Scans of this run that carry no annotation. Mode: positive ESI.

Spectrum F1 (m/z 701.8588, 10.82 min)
108.091 <3>;
175.144 <3>;
197.129 <2>;
208.154 <2>;
313.223 <2>;
351.250 <2>;
371.265 <2>;
373.258 <2>;
375.263 <3>;
380.266 <2>;
389.277 <2>;
438.320 <2>;
447.312 <2>;
467.337 <3>;
489.351 <3>;
563.413 <2>;
607.444 <2>;
679.505 <3>;
682.181 <2>;
682.510 <3>;
682.850 <2>;
701.858 <100>

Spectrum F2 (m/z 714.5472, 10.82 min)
186.138 <22>;
351.251 <21>;
371.267 <18>;
395.283 <17>;
409.291 <22>;
424.300 <30>;
438.319 <19>;
447.324 <26>;
477.336 <19>;
482.345 <21>;
505.368 <17>;
511.366 <17>;
511.875 <19>;
535.384 <20>;
540.388 <17>;
621.459 <19>;
667.499 <100>;
667.830 <87>;
668.167 <74>;
668.499 <29>;
711.520 <18>;
712.207 <21>

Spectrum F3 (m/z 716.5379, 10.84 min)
99.087 <1>;
389.276 <1>;
395.282 <1>;
409.295 <1>;
419.292 <1>;
438.319 <1>;
453.322 <1>;
467.339 <1>;
482.347 <1>;
496.362 <1>;
569.425 <1>;
598.441 <1>;
651.475 <1>;
667.500 <2>;
667.834 <2>;
668.166 <3>;
679.502 <1>;
709.517 <1>;
713.537 <1>;
713.794 <1>;
714.033 <1>;
716.539 <100>

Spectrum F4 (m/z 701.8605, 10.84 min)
117.100 <3>;
157.133 <1>;
163.009 <2>;
344.738 <1>;
373.260 <2>;
389.279 <1>;
402.286 <2>;
431.314 <2>;
433.310 <2>;
438.321 <2>;
447.321 <3>;
467.352 <2>;
489.349 <1>;
496.359 <2>;
563.407 <1>;
607.450 <1>;
622.464 <1>;
649.469 <1>;
682.169 <3>;
682.506 <1>;
683.009 <1>;
701.861 <100>

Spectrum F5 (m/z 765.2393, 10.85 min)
115.084 <2>;
157.132 <2>;
460.334 <2>;
475.327 <2>;
569.900 <2>;
598.440 <2>;
667.494 <4>;
668.156 <2>;
701.863 <2>;
702.200 <2>;
716.202 <9>;
716.534 <14>;
716.755 <2>;
716.871 <14>;
717.201 <7>;
717.534 <4>;
721.858 <2>;
734.565 <2>;
745.563 <3>;
746.223 <3>;
761.557 <2>;
765.238 <100>

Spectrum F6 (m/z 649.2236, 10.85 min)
108.092 <9>;
133.102 <12>;
175.146 <15>;
284.195 <9>;
338.250 <10>;
360.241 <14>;
371.283 <10>;
395.377 <10>;
483.335 <10>;
505.353 <11>;
528.709 <12>;
530.452 <11>;
549.401 <10>;
554.402 <10>;
562.398 <9>;
591.462 <9>;
613.193 <11>;
620.456 <9>;
621.465 <15>;
641.484 <10>;
647.487 <10>;
649.226 <100>

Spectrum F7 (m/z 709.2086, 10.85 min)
351.245 <24>;
361.246 <26>;
380.275 <28>;
409.295 <27>;
419.290 <26>;
438.316 <38>;
447.328 <29>;
453.326 <28>;
467.341 <24>;
482.344 <25>;
487.355 <27>;
489.355 <29>;
496.359 <34>;
511.368 <25>;
540.383 <31>;
570.414 <22>;
667.496 <100>;
667.832 <50>;
668.173 <37>;
686.531 <25>;
686.853 <34>;
707.518 <22>

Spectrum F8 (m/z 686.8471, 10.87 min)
186.143 <2>;
351.247 <2>;
379.257 <3>;
389.271 <3>;
409.294 <7>;
438.322 <3>;
467.339 <2>;
495.356 <3>;
505.373 <5>;
563.411 <2>;
583.931 <2>;
612.455 <3>;
667.493 <14>;
667.829 <12>;
668.166 <7>;
668.500 <3>;
671.760 <4>;
679.501 <3>;
680.500 <3>;
683.505 <4>;
683.857 <2>;
686.847 <100>

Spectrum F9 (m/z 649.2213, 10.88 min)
157.130 <11>;
211.137 <11>;
224.179 <11>;
226.966 <14>;
233.188 <12>;
351.241 <10>;
360.248 <13>;
364.262 <11>;
366.248 <12>;
425.293 <16>;
437.269 <14>;
440.300 <11>;
453.852 <11>;
467.864 <12>;
504.342 <10>;
533.380 <11>;
540.899 <11>;
541.376 <10>;
549.133 <14>;
630.267 <14>;
647.481 <18>;
649.222 <100>

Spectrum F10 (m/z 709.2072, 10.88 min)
117.099 <41>;
263.205 <30>;
351.244 <37>;
366.258 <31>;
373.265 <39>;
380.269 <32>;
431.309 <35>;
447.324 <34>;
453.322 <48>;
460.838 <30>;
482.341 <49>;
511.370 <29>;
540.893 <34>;
667.498 <100>;
667.834 <65>;
668.167 <32>;
686.844 <71>;
687.188 <75>;
687.509 <38>;
687.847 <45>;
707.187 <34>;
707.507 <83>

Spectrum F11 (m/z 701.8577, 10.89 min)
101.103 <1>;
175.144 <1>;
380.265 <1>;
402.283 <1>;
409.294 <1>;
431.309 <1>;
433.302 <1>;
438.316 <1>;
438.816 <1>;
447.321 <1>;
460.334 <1>;
460.830 <1>;
468.341 <1>;
496.364 <1>;
496.864 <1>;
525.879 <1>;
547.399 <1>;
547.896 <1>;
576.917 <1>;
665.487 <1>;
679.498 <1>;
701.858 <100>

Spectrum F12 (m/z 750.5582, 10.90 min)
175.144 <3>;
186.135 <2>;
373.268 <2>;
388.267 <2>;
409.296 <2>;
419.294 <2>;
446.819 <2>;
504.361 <3>;
591.419 <3>;
620.461 <3>;
637.443 <2>;
701.521 <11>;
701.734 <2>;
701.852 <11>;
702.189 <16>;
702.524 <6>;
702.853 <4>;
703.206 <3>;
714.043 <2>;
716.188 <2>;
730.863 <4>;
750.560 <100>

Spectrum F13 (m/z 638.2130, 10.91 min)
90.980 <19>;
125.984 <7>;
259.102 <7>;
313.215 <10>;
366.272 <11>;
373.259 <10>;
383.266 <7>;
407.249 <9>;
410.277 <8>;
423.301 <8>;
432.360 <8>;
433.305 <7>;
455.810 <7>;
465.324 <7>;
467.355 <11>;
512.419 <7>;
548.066 <9>;
619.451 <7>;
622.941 <7>;
633.950 <12>;
635.317 <7>;
638.213 <100>

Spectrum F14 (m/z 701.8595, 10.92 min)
117.098 <1>;
351.248 <1>;
375.261 <1>;
389.279 <1>;
409.296 <1>;
431.307 <1>;
433.306 <1>;
438.318 <1>;
438.818 <1>;
447.325 <1>;
460.332 <1>;
460.827 <1>;
467.338 <1>;
489.345 <1>;
491.349 <1>;
505.371 <1>;
549.398 <1>;
607.444 <1>;
621.461 <1>;
665.490 <1>;
679.503 <1>;
701.860 <100>

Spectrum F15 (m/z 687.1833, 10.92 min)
117.099 <1>;
313.221 <1>;
371.262 <1>;
380.271 <2>;
389.281 <2>;
409.294 <2>;
438.317 <2>;
447.323 <1>;
467.339 <2>;
505.367 <2>;
525.384 <1>;
525.890 <1>;
554.408 <1>;
563.421 <2>;
603.452 <1>;
621.462 <1>;
667.494 <1>;
667.830 <1>;
668.161 <1>;
679.503 <2>;
685.502 <2>;
687.182 <100>

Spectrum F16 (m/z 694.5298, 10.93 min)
117.097 <65>;
179.126 <54>;
313.221 <45>;
373.260 <69>;
380.271 <46>;
402.289 <96>;
409.290 <57>;
409.795 <80>;
431.309 <100>;
433.306 <56>;
438.320 <51>;
438.826 <46>;
447.320 <46>;
460.330 <60>;
460.836 <53>;
489.353 <52>;
489.855 <79>;
491.352 <52>;
496.365 <48>;
518.381 <56>;
607.452 <42>;
692.509 <63>

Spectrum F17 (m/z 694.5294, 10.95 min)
117.097 <66>;
186.135 <54>;
342.243 <64>;
389.277 <64>;
390.281 <54>;
402.287 <46>;
409.294 <61>;
409.796 <59>;
431.306 <63>;
431.805 <64>;
433.303 <50>;
438.315 <46>;
438.818 <67>;
447.325 <69>;
460.325 <100>;
467.337 <56>;
489.358 <53>;
489.854 <71>;
496.367 <54>;
505.364 <62>;
518.372 <45>;
525.391 <53>

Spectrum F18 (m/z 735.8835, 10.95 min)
117.101 <4>;
243.172 <3>;
371.271 <2>;
419.281 <3>;
447.325 <3>;
453.334 <3>;
511.370 <3>;
525.385 <3>;
569.407 <3>;
621.457 <3>;
686.847 <14>;
687.184 <12>;
687.520 <16>;
687.852 <7>;
688.186 <4>;
688.518 <3>;
688.857 <2>;
696.751 <3>;
701.850 <5>;
716.545 <4>;
733.543 <3>;
735.884 <100>

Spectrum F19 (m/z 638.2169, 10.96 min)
87.049 <7>;
108.096 <9>;
149.004 <10>;
163.008 <9>;
230.990 <7>;
351.256 <8>;
377.258 <7>;
392.941 <7>;
397.938 <7>;
438.320 <7>;
458.843 <7>;
462.298 <7>;
467.340 <9>;
490.368 <10>;
563.416 <10>;
574.917 <7>;
576.920 <8>;
614.426 <7>;
621.430 <8>;
625.423 <12>;
634.958 <7>;
638.212 <100>

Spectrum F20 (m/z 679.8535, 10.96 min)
117.100 <38>;
313.220 <76>;
351.251 <62>;
380.273 <55>;
380.771 <36>;
389.279 <67>;
409.297 <84>;
409.794 <46>;
438.320 <83>;
438.819 <47>;
447.322 <95>;
467.337 <100>;
467.840 <34>;
468.347 <36>;
495.354 <34>;
496.362 <52>;
496.870 <43>;
505.368 <44>;
525.386 <42>;
554.408 <48>;
621.459 <43>;
677.006 <36>

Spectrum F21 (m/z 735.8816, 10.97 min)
175.141 <2>;
395.277 <2>;
409.800 <2>;
424.298 <2>;
438.310 <3>;
438.812 <2>;
447.328 <2>;
453.317 <2>;
467.338 <3>;
506.382 <2>;
540.381 <2>;
570.418 <2>;
651.470 <2>;
679.507 <2>;
686.844 <8>;
687.182 <12>;
687.516 <13>;
687.844 <6>;
688.181 <4>;
692.840 <2>;
716.217 <2>;
735.881 <100>

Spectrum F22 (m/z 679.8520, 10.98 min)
117.099 <42>;
157.134 <28>;
351.249 <34>;
371.264 <32>;
380.272 <68>;
389.277 <67>;
409.292 <63>;
409.794 <56>;
438.315 <72>;
438.818 <47>;
447.324 <58>;
448.331 <29>;
467.340 <100>;
467.845 <49>;
496.363 <71>;
496.864 <35>;
505.368 <49>;
525.379 <34>;
583.433 <31>;
670.502 <34>;
677.502 <40>;
677.839 <28>

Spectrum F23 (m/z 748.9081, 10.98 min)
157.133 <21>;
409.297 <32>;
438.315 <25>;
446.315 <23>;
447.320 <28>;
460.329 <21>;
475.338 <21>;
504.362 <28>;
525.383 <31>;
533.379 <20>;
621.463 <22>;
679.510 <22>;
695.505 <19>;
701.522 <79>;
701.854 <100>;
702.193 <72>;
702.521 <39>;
702.863 <25>;
745.512 <20>;
745.548 <26>;
745.893 <21>;
746.230 <20>

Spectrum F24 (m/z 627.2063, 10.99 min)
90.982 <17>;
120.991 <11>;
155.079 <10>;
158.975 <14>;
217.092 <10>;
243.156 <10>;
367.791 <12>;
407.251 <13>;
421.948 <12>;
453.343 <12>;
454.970 <12>;
459.229 <11>;
465.320 <10>;
496.355 <14>;
496.851 <11>;
534.882 <10>;
562.410 <10>;
569.914 <10>;
608.861 <14>;
624.431 <16>;
625.484 <14>;
627.205 <100>

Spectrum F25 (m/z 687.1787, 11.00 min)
117.099 <1>;
175.143 <1>;
351.246 <1>;
380.268 <1>;
380.769 <1>;
389.273 <1>;
409.295 <1>;
409.794 <1>;
438.313 <2>;
447.320 <1>;
467.337 <1>;
496.361 <1>;
505.364 <1>;
506.367 <1>;
525.382 <1>;
554.404 <1>;
554.906 <1>;
563.407 <1>;
621.457 <1>;
679.503 <1>;
685.492 <1>;
687.179 <100>

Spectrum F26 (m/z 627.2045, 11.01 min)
90.987 <12>;
193.023 <10>;
255.070 <17>;
327.245 <10>;
375.253 <14>;
402.799 <11>;
432.312 <13>;
433.309 <13>;
447.294 <16>;
475.840 <13>;
496.853 <16>;
534.387 <10>;
548.389 <12>;
552.717 <11>;
561.087 <11>;
581.373 <11>;
582.387 <10>;
587.816 <11>;
591.915 <12>;
623.409 <11>;
624.416 <23>;
627.202 <100>

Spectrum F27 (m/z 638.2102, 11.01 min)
90.984 <11>;
121.102 <9>;
163.004 <15>;
252.895 <11>;
285.185 <10>;
313.214 <10>;
324.205 <9>;
360.736 <12>;
381.282 <10>;
399.252 <9>;
436.958 <12>;
438.701 <9>;
467.339 <12>;
469.344 <9>;
503.223 <10>;
518.844 <9>;
554.425 <9>;
576.422 <11>;
579.502 <10>;
589.335 <11>;
591.751 <10>;
638.203 <100>

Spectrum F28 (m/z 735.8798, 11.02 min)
117.099 <2>;
331.231 <1>;
344.240 <1>;
395.270 <1>;
409.285 <2>;
438.318 <1>;
438.814 <2>;
467.333 <1>;
482.344 <2>;
496.356 <1>;
535.383 <1>;
540.386 <1>;
679.500 <2>;
686.842 <4>;
687.180 <6>;
687.513 <6>;
687.845 <3>;
688.184 <2>;
696.509 <1>;
709.521 <1>;
733.278 <1>;
735.882 <100>

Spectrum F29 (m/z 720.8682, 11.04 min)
108.091 <6>;
373.262 <5>;
389.275 <3>;
447.319 <6>;
460.333 <4>;
489.358 <4>;
503.356 <4>;
525.377 <5>;
525.877 <4>;
554.403 <4>;
577.911 <5>;
605.442 <4>;
685.993 <5>;
701.524 <15>;
701.852 <11>;
702.189 <10>;
703.032 <4>;
713.027 <4>;
713.632 <4>;
718.765 <5>;
719.262 <4>;
720.868 <100>

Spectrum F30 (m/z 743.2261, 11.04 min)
99.084 <9>;
351.241 <7>;
417.292 <11>;
417.794 <7>;
447.320 <7>;
475.332 <7>;
503.349 <8>;
505.370 <7>;
533.386 <9>;
686.841 <53>;
687.178 <100>;
687.511 <32>;
687.843 <26>;
688.187 <12>;
701.521 <7>;
701.853 <14>;
702.191 <8>;
720.866 <14>;
721.206 <20>;
721.538 <7>;
721.880 <8>;
741.194 <8>

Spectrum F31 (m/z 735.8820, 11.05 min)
342.245 <1>;
380.268 <1>;
395.277 <2>;
424.299 <1>;
431.305 <1>;
447.320 <1>;
453.322 <1>;
453.821 <1>;
467.335 <1>;
505.368 <1>;
621.454 <1>;
679.506 <1>;
686.846 <4>;
687.181 <5>;
687.516 <4>;
687.843 <2>;
688.184 <2>;
709.513 <1>;
733.284 <1>;
733.541 <2>;
733.784 <1>;
735.883 <100>

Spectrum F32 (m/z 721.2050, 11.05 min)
117.097 <3>;
186.134 <4>;
380.271 <3>;
389.278 <2>;
438.815 <2>;
447.314 <2>;
448.326 <2>;
460.326 <2>;
468.684 <2>;
489.381 <2>;
505.364 <3>;
517.358 <2>;
549.393 <2>;
604.947 <2>;
685.996 <3>;
687.530 <2>;
701.520 <3>;
701.851 <4>;
702.187 <2>;
709.508 <2>;
719.264 <2>;
721.205 <100>

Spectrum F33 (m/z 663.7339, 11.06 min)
90.982 <26>;
158.974 <18>;
226.961 <17>;
371.259 <16>;
374.249 <16>;
396.962 <14>;
402.786 <15>;
446.309 <12>;
474.681 <13>;
477.323 <14>;
482.338 <16>;
496.367 <18>;
504.354 <19>;
527.875 <13>;
533.900 <14>;
534.367 <13>;
571.921 <15>;
612.954 <16>;
642.005 <14>;
651.471 <13>;
660.481 <15>;
663.732 <100>

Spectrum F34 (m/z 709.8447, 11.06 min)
373.255 <5>;
389.277 <4>;
674.722 <5>;
674.977 <6>;
675.020 <5>;
686.847 <80>;
687.179 <100>;
687.457 <4>;
687.513 <58>;
687.752 <4>;
687.848 <28>;
688.180 <18>;
688.509 <6>;
706.190 <18>;
706.522 <19>;
706.599 <6>;
706.863 <16>;
707.194 <12>;
707.254 <4>;
707.533 <8>;
707.768 <4>;
707.853 <4>

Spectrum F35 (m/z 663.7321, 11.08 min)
87.049 <8>;
151.094 <13>;
194.135 <8>;
401.334 <8>;
453.826 <8>;
474.335 <12>;
489.363 <8>;
505.368 <11>;
563.419 <8>;
584.416 <8>;
606.420 <9>;
621.459 <11>;
625.433 <8>;
632.119 <10>;
642.448 <12>;
661.628 <8>;
663.733 <100>

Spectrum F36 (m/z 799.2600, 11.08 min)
163.011 <3>;
432.318 <4>;
434.495 <3>;
446.810 <3>;
489.261 <3>;
569.413 <4>;
684.312 <3>;
686.847 <10>;
687.170 <8>;
687.522 <8>;
688.176 <5>;
735.877 <3>;
736.228 <5>;
750.220 <5>;
750.567 <9>;
750.889 <9>;
756.282 <3>;
764.907 <3>;
793.619 <3>;
796.237 <3>;
797.592 <4>;
799.258 <100>

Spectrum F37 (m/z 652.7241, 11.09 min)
137.122 <10>;
165.122 <10>;
315.214 <11>;
374.251 <8>;
424.295 <11>;
424.805 <10>;
453.314 <9>;
468.335 <8>;
512.378 <9>;
533.875 <8>;
533.973 <8>;
538.059 <10>;
584.421 <10>;
606.934 <8>;
635.461 <11>;
635.688 <10>;
637.978 <10>;
638.548 <8>;
649.231 <8>;
649.728 <12>;
649.972 <8>;
652.727 <100>

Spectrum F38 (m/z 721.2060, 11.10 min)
186.136 <1>;
266.193 <1>;
351.250 <1>;
373.272 <1>;
375.259 <2>;
380.272 <2>;
402.286 <1>;
409.290 <1>;
410.294 <1>;
431.306 <3>;
432.308 <2>;
433.308 <1>;
447.320 <1>;
468.340 <1>;
489.345 <2>;
491.346 <1>;
547.404 <2>;
576.416 <1>;
634.469 <2>;
665.482 <1>;
679.507 <1>;
721.206 <100>

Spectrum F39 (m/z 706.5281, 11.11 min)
157.134 <4>;
301.229 <3>;
313.231 <3>;
380.273 <3>;
401.717 <3>;
467.344 <5>;
495.359 <3>;
506.372 <3>;
525.383 <3>;
664.749 <3>;
674.997 <2>;
686.843 <19>;
687.185 <18>;
687.517 <13>;
687.851 <7>;
690.502 <2>;
702.108 <3>;
702.528 <3>;
702.759 <3>;
703.285 <3>;
703.527 <6>;
706.529 <100>

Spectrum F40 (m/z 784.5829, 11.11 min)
99.086 <3>;
177.127 <3>;
187.125 <3>;
206.154 <3>;
389.275 <3>;
409.293 <2>;
449.295 <3>;
496.357 <4>;
526.886 <3>;
623.444 <2>;
649.968 <3>;
663.484 <4>;
687.189 <3>;
735.551 <6>;
735.881 <11>;
736.217 <11>;
736.432 <3>;
736.558 <5>;
736.891 <3>;
737.214 <3>;
780.914 <3>;
784.583 <100>

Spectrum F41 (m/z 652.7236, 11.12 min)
175.006 <7>;
175.038 <6>;
188.117 <6>;
216.146 <5>;
381.080 <5>;
419.287 <6>;
445.313 <6>;
518.870 <6>;
532.374 <5>;
556.907 <5>;
606.434 <10>;
634.140 <7>;
649.479 <7>;
649.735 <5>;
650.921 <6>;
652.724 <100>

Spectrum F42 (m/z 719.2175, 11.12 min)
342.246 <49>;
371.264 <66>;
380.268 <76>;
380.778 <55>;
402.785 <55>;
409.295 <94>;
409.786 <56>;
429.312 <50>;
431.308 <98>;
433.302 <70>;
438.312 <52>;
460.336 <76>;
467.342 <68>;
467.836 <58>;
489.350 <77>;
489.862 <50>;
491.351 <100>;
496.867 <48>;
554.403 <49>;
679.506 <71>;
716.196 <66>;
716.529 <55>

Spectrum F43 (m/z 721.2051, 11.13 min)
157.133 <1>;
186.135 <1>;
380.269 <1>;
389.277 <1>;
409.787 <1>;
431.307 <1>;
433.306 <1>;
438.316 <1>;
447.319 <1>;
460.332 <2>;
460.832 <1>;
489.350 <2>;
496.864 <1>;
505.373 <1>;
518.377 <1>;
525.893 <1>;
547.398 <1>;
547.906 <1>;
563.415 <1>;
621.459 <1>;
702.202 <1>;
721.205 <100>

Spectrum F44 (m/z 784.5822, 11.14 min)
373.258 <2>;
380.265 <2>;
388.256 <2>;
410.780 <2>;
438.320 <2>;
439.305 <2>;
495.854 <3>;
497.861 <3>;
511.364 <2>;
526.868 <2>;
533.375 <3>;
579.402 <2>;
584.919 <2>;
679.506 <2>;
706.857 <2>;
721.192 <2>;
735.547 <8>;
735.883 <6>;
736.211 <9>;
736.550 <5>;
736.907 <3>;
784.582 <100>

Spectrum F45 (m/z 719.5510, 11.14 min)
266.195 <64>;
315.219 <70>;
373.763 <76>;
375.259 <86>;
380.270 <95>;
389.273 <92>;
402.281 <79>;
409.291 <92>;
431.306 <63>;
431.815 <82>;
433.302 <76>;
438.317 <62>;
438.821 <59>;
460.331 <100>;
460.825 <63>;
461.329 <75>;
489.353 <69>;
491.350 <86>;
496.360 <99>;
547.391 <59>;
621.459 <61>;
679.500 <73>

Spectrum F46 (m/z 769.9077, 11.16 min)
179.127 <2>;
351.238 <2>;
389.291 <2>;
424.306 <2>;
424.802 <2>;
446.312 <2>;
447.322 <2>;
460.325 <2>;
482.848 <3>;
511.367 <4>;
525.370 <2>;
554.403 <2>;
583.938 <2>;
621.457 <3>;
706.532 <4>;
720.870 <13>;
721.207 <13>;
721.542 <10>;
721.873 <9>;
722.200 <6>;
722.535 <3>;
769.907 <100>

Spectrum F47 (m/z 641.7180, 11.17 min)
133.094 <8>;
209.805 <8>;
300.164 <8>;
377.222 <12>;
387.947 <9>;
416.961 <9>;
437.305 <8>;
462.340 <10>;
468.322 <8>;
547.400 <14>;
554.156 <9>;
579.408 <10>;
584.425 <8>;
586.037 <10>;
591.391 <8>;
599.415 <8>;
621.845 <8>;
628.496 <8>;
637.444 <8>;
638.461 <9>;
639.440 <9>;
641.720 <100>

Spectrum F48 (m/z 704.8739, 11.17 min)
313.218 <43>;
371.274 <44>;
380.273 <75>;
389.275 <68>;
409.293 <97>;
409.794 <48>;
438.315 <82>;
438.817 <38>;
447.327 <60>;
467.341 <100>;
467.843 <46>;
496.360 <88>;
525.894 <39>;
554.410 <61>;
563.413 <87>;
621.458 <50>;
661.487 <50>;
679.508 <67>;
701.516 <40>;
701.851 <56>;
702.521 <87>;
703.280 <52>

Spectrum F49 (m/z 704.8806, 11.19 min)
233.191 <39>;
313.222 <31>;
380.271 <37>;
389.275 <70>;
409.292 <100>;
438.318 <58>;
438.822 <30>;
447.322 <81>;
467.339 <58>;
467.842 <33>;
496.362 <60>;
496.866 <35>;
505.362 <27>;
525.385 <37>;
525.895 <38>;
554.407 <32>;
563.415 <33>;
621.462 <28>;
679.506 <58>;
701.862 <30>;
702.531 <31>;
703.029 <38>

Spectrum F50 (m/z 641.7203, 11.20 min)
90.984 <9>;
287.167 <8>;
327.245 <11>;
345.217 <9>;
352.744 <8>;
368.273 <10>;
373.253 <9>;
431.299 <9>;
432.320 <11>;
446.316 <9>;
460.377 <8>;
476.833 <9>;
548.920 <8>;
561.389 <8>;
562.199 <9>;
570.915 <9>;
590.852 <9>;
624.502 <10>;
638.254 <9>;
638.431 <8>;
639.477 <17>;
641.718 <100>

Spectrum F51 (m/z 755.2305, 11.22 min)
366.257 <3>;
366.762 <3>;
380.264 <3>;
389.273 <3>;
424.296 <3>;
460.313 <3>;
467.340 <3>;
496.363 <3>;
525.392 <4>;
582.430 <3>;
598.425 <3>;
598.952 <3>;
706.194 <17>;
706.525 <24>;
706.862 <17>;
707.202 <10>;
707.535 <7>;
707.870 <4>;
722.288 <3>;
735.545 <3>;
753.318 <3>;
755.232 <100>

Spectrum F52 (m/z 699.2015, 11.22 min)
117.097 <54>;
157.131 <32>;
175.145 <41>;
186.137 <41>;
313.222 <42>;
351.248 <34>;
380.273 <44>;
380.768 <36>;
389.276 <59>;
409.295 <73>;
409.798 <51>;
438.314 <100>;
438.820 <64>;
447.324 <87>;
448.328 <48>;
467.340 <94>;
467.843 <40>;
496.362 <75>;
505.369 <35>;
525.384 <89>;
525.893 <35>;
554.412 <38>

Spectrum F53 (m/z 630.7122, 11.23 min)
133.099 <13>;
143.054 <12>;
158.973 <41>;
221.017 <16>;
319.194 <13>;
389.288 <18>;
390.281 <12>;
395.277 <21>;
438.825 <14>;
439.308 <20>;
446.311 <13>;
482.849 <13>;
503.842 <14>;
517.400 <15>;
535.398 <14>;
545.914 <17>;
548.398 <13>;
550.391 <12>;
561.407 <13>;
585.379 <16>;
599.932 <13>;
630.713 <100>

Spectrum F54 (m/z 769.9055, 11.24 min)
165.110 <2>;
337.725 <2>;
371.263 <3>;
417.294 <2>;
446.316 <2>;
453.320 <2>;
475.339 <2>;
489.348 <2>;
505.366 <2>;
525.381 <2>;
533.877 <2>;
562.918 <2>;
591.445 <2>;
705.864 <2>;
706.193 <3>;
706.520 <3>;
706.856 <2>;
720.874 <5>;
721.206 <6>;
721.534 <5>;
721.873 <3>;
769.907 <100>

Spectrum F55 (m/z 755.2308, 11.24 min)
117.099 <4>;
233.203 <2>;
361.248 <3>;
380.769 <3>;
395.271 <2>;
424.297 <2>;
453.316 <2>;
453.813 <2>;
467.356 <2>;
496.358 <2>;
511.366 <2>;
679.498 <2>;
701.527 <2>;
706.196 <10>;
706.290 <2>;
706.526 <16>;
706.860 <18>;
706.974 <3>;
707.192 <5>;
707.534 <4>;
737.549 <2>;
755.231 <100>

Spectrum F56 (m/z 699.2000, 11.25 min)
117.100 <45>;
186.137 <53>;
313.216 <64>;
331.232 <51>;
351.247 <92>;
380.269 <61>;
389.276 <71>;
409.293 <100>;
409.795 <48>;
438.316 <100>;
438.821 <67>;
447.322 <77>;
467.339 <92>;
467.844 <63>;
496.361 <60>;
496.863 <57>;
505.368 <50>;
525.384 <68>;
525.885 <47>;
582.427 <47>;
583.424 <66>;
621.462 <47>

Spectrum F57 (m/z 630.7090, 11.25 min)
74.043 <17>;
108.096 <18>;
151.094 <19>;
215.166 <17>;
233.191 <31>;
255.079 <16>;
256.102 <17>;
295.952 <17>;
301.174 <16>;
322.223 <19>;
373.759 <18>;
381.769 <29>;
429.312 <18>;
438.812 <17>;
447.314 <18>;
473.335 <17>;
490.855 <16>;
511.869 <18>;
548.405 <16>;
568.417 <22>;
579.395 <19>;
630.711 <100>

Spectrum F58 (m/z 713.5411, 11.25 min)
117.101 <62>;
373.262 <61>;
389.270 <92>;
402.284 <59>;
431.316 <55>;
431.803 <79>;
438.317 <60>;
460.825 <56>;
467.333 <71>;
467.844 <59>;
491.348 <68>;
495.351 <56>;
496.360 <91>;
518.369 <66>;
525.381 <62>;
665.484 <59>;
700.255 <57>;
711.011 <100>;
711.262 <78>;
711.515 <87>;
711.773 <59>;
712.019 <71>

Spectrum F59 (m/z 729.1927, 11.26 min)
99.089 <4>;
163.008 <4>;
243.169 <4>;
438.325 <5>;
498.350 <4>;
688.975 <4>;
705.706 <4>;
706.196 <69>;
706.302 <6>;
706.530 <100>;
706.809 <4>;
706.862 <69>;
707.197 <32>;
707.534 <18>;
707.623 <4>;
707.872 <10>;
708.210 <5>;
720.246 <5>;
721.634 <4>;
725.537 <6>;
725.876 <11>;
726.209 <8>

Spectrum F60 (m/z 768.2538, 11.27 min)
186.138 <33>;
191.144 <36>;
359.241 <37>;
379.256 <30>;
409.294 <31>;
409.792 <49>;
417.289 <48>;
438.315 <33>;
467.837 <30>;
504.363 <34>;
504.858 <32>;
505.373 <29>;
562.396 <31>;
583.427 <31>;
679.512 <29>;
706.521 <51>;
720.869 <86>;
721.204 <100>;
721.535 <66>;
721.868 <44>;
764.576 <33>;
765.264 <31>

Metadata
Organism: Mus musculus
MS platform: maXis
Material: feces
Time: day of treatment: d4
Treatment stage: Treatment
Treatment: 3SL in drinking water
Method: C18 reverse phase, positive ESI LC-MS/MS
